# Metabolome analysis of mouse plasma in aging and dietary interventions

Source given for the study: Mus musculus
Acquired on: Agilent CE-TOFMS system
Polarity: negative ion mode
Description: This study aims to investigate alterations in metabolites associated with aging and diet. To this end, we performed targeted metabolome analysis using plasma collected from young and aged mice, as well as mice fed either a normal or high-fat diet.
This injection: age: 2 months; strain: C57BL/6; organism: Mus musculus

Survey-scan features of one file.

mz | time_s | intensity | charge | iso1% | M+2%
61.856 | 1055 | 1.4e3 | - | - | -
60.265 | 1056 | 6.0e3 | - | - | -
60.672 | 1056 | 3.3e3 | - | - | -
89.025 | 1056 | 1.7e3 | - | - | -
92.335 | 1056 | 3.6e3 | - | - | -
195.047 | 1056 | 1.5e3 | - | - | -
120.561 | 1057 | 3.6e3 | - | - | -
61.837 | 1057 | 1.4e3 | - | - | -
61.326 | 1058 | 2.1e3 | - | - | -
118.603 | 1058 | 1.7e3 | - | - | -
61.554 | 1058 | 1.7e3 | - | - | -
118.160 | 1059 | 1.9e3 | - | - | -
58.704 | 1060 | 4.1e3 | - | - | -
62.027 | 1060 | 2.6e3 | - | - | -
344.977 | 1060 | 1.4e3 | - | - | -
120.274 | 1061 | 5.5e3 | - | - | -
121.143 | 1061 | 2.7e3 | - | - | -
118.679 | 1061 | 1.7e3 | - | - | -
61.892 | 1061 | 1.4e3 | - | - | -
60.274 | 1062 | 5.6e3 | - | - | -
60.301 | 1062 | 5.4e3 | - | - | -
60.695 | 1062 | 3.1e3 | - | - | -
60.835 | 1062 | 2.8e3 | - | - | -
60.917 | 1062 | 2.5e3 | - | - | -
94.992 | 1062 | 1.8e3 | - | - | -
294.982 | 1062 | 1.7e3 | - | - | -
144.991 | 1063 | 2.2e3 | - | - | -
61.345 | 1063 | 1.9e3 | - | - | -
106.021 | 1063 | 1.9e3 | - | - | -
150.048 | 1063 | 1.6e3 | - | - | -
94.016 | 1064 | 4.6e3 | - | - | -
194.989 | 1064 | 2.4e3 | - | - | -
60.319 | 1065 | 5.4e3 | - | - | -
123.992 | 1065 | 1.9e3 | - | - | -
120.332 | 1066 | 5.0e3 | - | - | -
58.561 | 1066 | 3.1e3 | - | - | -
682.023 | 1066 | 1.5e3 | - | - | -
60.383 | 1067 | 4.7e3 | - | - | -
60.166 | 1068 | 6.8e3 | - | - | -
120.702 | 1068 | 3.1e3 | - | - | -
121.188 | 1068 | 2.2e3 | - | - | -
60.129 | 1069 | 8.6e3 | - | - | -
60.595 | 1069 | 3.5e3 | - | - | -
118.476 | 1069 | 1.9e3 | - | - | -
144.995 | 1070 | 2.1e3 | - | - | -
65.999 | 1070 | 1.5e3 | - | - | -
60.963 | 1070 | 2.6e3 | - | - | -
121.438 | 1070 | 1.9e3 | - | - | -
61.244 | 1072 | 2.3e3 | - | - | -
121.701 | 1072 | 1.5e3 | - | - | -
60.491 | 1072 | 4.0e3 | - | - | -
61.819 | 1072 | 1.4e3 | - | - | -
60.184 | 1073 | 6.8e3 | - | - | -
121.669 | 1073 | 1.6e3 | - | - | -
60.437 | 1074 | 4.2e3 | - | - | -
118.565 | 1074 | 2.1e3 | - | - | -
121.342 | 1074 | 2.0e3 | - | - | -
118.716 | 1074 | 1.8e3 | - | - | -
94.991 | 1074 | 1.8e3 | - | - | -
150.048 | 1074 | 1.6e3 | - | - | -
61.655 | 1074 | 1.5e3 | - | - | -
61.883 | 1074 | 1.4e3 | - | - | -
61.089 | 1075 | 3.1e3 | - | - | -
60.518 | 1076 | 4.0e3 | - | - | -
194.988 | 1076 | 2.5e3 | - | - | -
60.166 | 1076 | 7.1e3 | - | - | -
92.335 | 1077 | 3.2e3 | - | - | -
60.872 | 1077 | 2.7e3 | - | - | -
121.142 | 1078 | 2.9e3 | - | - | -
106.025 | 1078 | 1.8e3 | - | - | -
60.464 | 1079 | 4.1e3 | - | - | -
60.681 | 1080 | 3.4e3 | - | - | -
118.628 | 1080 | 1.7e3 | - | - | -
94.995 | 1080 | 1.6e3 | - | - | -
157.125 | 1080 | 1.4e3 | - | - | -
118.097 | 1080 | 1.8e3 | - | - | -
106.021 | 1081 | 2.0e3 | - | - | -
123.993 | 1082 | 1.9e3 | - | - | -
60.654 | 1082 | 3.3e3 | - | - | -
144.995 | 1082 | 2.1e3 | - | - | -
60.310 | 1083 | 5.4e3 | - | - | -
92.503 | 1083 | 2.2e3 | - | - | -
120.281 | 1084 | 5.3e3 | - | - | -
60.482 | 1084 | 4.0e3 | - | - | -
294.981 | 1084 | 1.8e3 | - | - | -
60.211 | 1086 | 6.5e3 | - | - | -
120.376 | 1086 | 4.7e3 | - | - | -
120.511 | 1086 | 3.8e3 | - | - | -
62.066 | 1087 | 1.4e3 | - | - | -
60.500 | 1088 | 4.0e3 | - | - | -
120.440 | 1088 | 4.1e3 | - | - | -
120.766 | 1089 | 2.9e3 | - | - | -
61.545 | 1089 | 1.7e3 | - | - | -
121.649 | 1089 | 1.5e3 | - | - | -
120.242 | 1090 | 5.5e3 | - | - | -
60.640 | 1090 | 3.4e3 | - | - | -
194.984 | 1090 | 2.4e3 | - | - | -
121.240 | 1090 | 2.2e3 | - | - | -
682.026 | 1090 | 1.6e3 | - | - | -
92.268 | 1091 | 3.9e3 | - | - | -
60.609 | 1091 | 3.5e3 | - | - | -
61.262 | 1091 | 2.2e3 | - | - | -
58.856 | 1092 | 4.0e3 | - | - | -
61.394 | 1092 | 1.9e3 | - | - | -
86.003 | 1092 | 1.5e3 | - | - | -
77.999 | 1093 | 3.9e3 | - | - | -
120.670 | 1093 | 3.3e3 | - | - | -
92.470 | 1093 | 2.2e3 | - | - | -
60.726 | 1094 | 3.1e3 | - | - | -
61.089 | 1095 | 3.1e3 | - | - | -
75.983 | 1095 | 2.3e3 | - | - | -
118.615 | 1095 | 1.7e3 | - | - | -
73.030 | 1095 | 1.4e3 | - | - | -
106.025 | 1096 | 1.8e3 | - | - | -
89.027 | 1098 | 1.5e3 | - | - | -
60.184 | 1098 | 6.6e3 | - | - | -
60.917 | 1098 | 2.7e3 | - | - | -
62.031 | 1098 | 2.5e3 | - | - | -
124.034 | 1098 | 1.8e3 | - | - | -
58.615 | 1100 | 3.7e3 | - | - | -
60.658 | 1100 | 3.4e3 | - | - | -
94.991 | 1100 | 1.9e3 | - | - | -
118.053 | 1100 | 1.9e3 | - | - | -
77.023 | 1100 | 1.9e3 | - | - | -
92.688 | 1100 | 1.4e3 | - | - | -
59.895 | 1101 | 8.3e3 | - | - | -
92.425 | 1102 | 2.7e3 | - | - | -
106.021 | 1104 | 1.8e3 | - | - | -
92.190 | 1104 | 4.6e3 | - | - | -
60.563 | 1104 | 3.9e3 | - | - | -
120.422 | 1105 | 4.5e3 | - | - | -
120.574 | 1105 | 3.5e3 | - | - | -
150.047 | 1106 | 1.7e3 | - | - | -
66.002 | 1106 | 1.4e3 | - | - | -
92.224 | 1106 | 4.5e3 | - | - | -
60.695 | 1106 | 3.2e3 | - | - | -
61.240 | 1106 | 2.2e3 | - | - | -
120.172 | 1107 | 7.2e3 | - | - | -
58.780 | 1107 | 4.2e3 | - | - | -
61.440 | 1107 | 1.9e3 | - | - | -
121.624 | 1107 | 1.5e3 | - | - | -
58.941 | 1108 | 4.4e3 | - | - | -
61.135 | 1108 | 2.6e3 | - | - | -
123.992 | 1108 | 1.9e3 | - | - | -
61.554 | 1108 | 1.8e3 | - | - | -
61.163 | 1108 | 2.4e3 | - | - | -
106.025 | 1108 | 1.8e3 | - | - | -
58.704 | 1109 | 3.9e3 | - | - | -
194.989 | 1109 | 2.3e3 | - | - | -
118.780 | 1109 | 1.7e3 | - | - | -
61.842 | 1110 | 1.4e3 | - | - | -
150.043 | 1110 | 1.3e3 | - | - | -
120.676 | 1111 | 3.1e3 | - | - | -
121.143 | 1111 | 2.9e3 | - | - | -
118.818 | 1111 | 1.6e3 | - | - | -
119.936 | 1112 | 7.2e3 | - | - | -
60.202 | 1112 | 6.2e3 | - | - | -
61.728 | 1112 | 1.4e3 | - | - | -
121.791 | 1112 | 1.6e3 | - | - | -
94.016 | 1114 | 4.7e3 | - | - | -
150.047 | 1114 | 1.5e3 | - | - | -
60.373 | 1114 | 4.7e3 | - | - | -
121.137 | 1114 | 2.7e3 | - | - | -
60.935 | 1115 | 2.5e3 | - | - | -
77.021 | 1115 | 1.9e3 | - | - | -
118.933 | 1115 | 1.7e3 | - | - | -
92.604 | 1115 | 1.6e3 | - | - | -
121.894 | 1115 | 1.4e3 | - | - | -
60.355 | 1116 | 4.9e3 | - | - | -
92.347 | 1116 | 3.1e3 | - | - | -
681.036 | 1116 | 2.5e3 | - | - | -
61.221 | 1116 | 2.4e3 | - | - | -
124.035 | 1116 | 1.8e3 | - | - | -
150.043 | 1117 | 1.4e3 | - | - | -
94.991 | 1118 | 1.9e3 | - | - | -
58.595 | 1118 | 3.6e3 | - | - | -
92.313 | 1118 | 3.4e3 | - | - | -
61.290 | 1119 | 2.0e3 | - | - | -
194.989 | 1120 | 2.5e3 | - | - | -
61.637 | 1120 | 1.6e3 | - | - | -
61.331 | 1121 | 2.0e3 | - | - | -
61.399 | 1121 | 1.9e3 | - | - | -
92.671 | 1121 | 1.4e3 | - | - | -
92.459 | 1122 | 2.4e3 | - | - | -
118.185 | 1124 | 2.0e3 | - | - | -
120.173 | 1124 | 7.2e3 | - | - | -
61.281 | 1124 | 2.2e3 | - | - | -
124.039 | 1124 | 1.8e3 | - | - | -
89.027 | 1124 | 1.4e3 | - | - | -
60.166 | 1125 | 7.0e3 | - | - | -
118.387 | 1125 | 2.0e3 | - | - | -
60.899 | 1126 | 2.5e3 | - | - | -
65.998 | 1126 | 1.6e3 | - | - | -
60.310 | 1126 | 5.4e3 | - | - | -
92.626 | 1126 | 1.6e3 | - | - | -
58.642 | 1127 | 3.9e3 | - | - | -
121.278 | 1127 | 2.0e3 | - | - | -
144.995 | 1128 | 2.1e3 | - | - | -
118.590 | 1128 | 1.7e3 | - | - | -
61.591 | 1128 | 1.7e3 | - | - | -
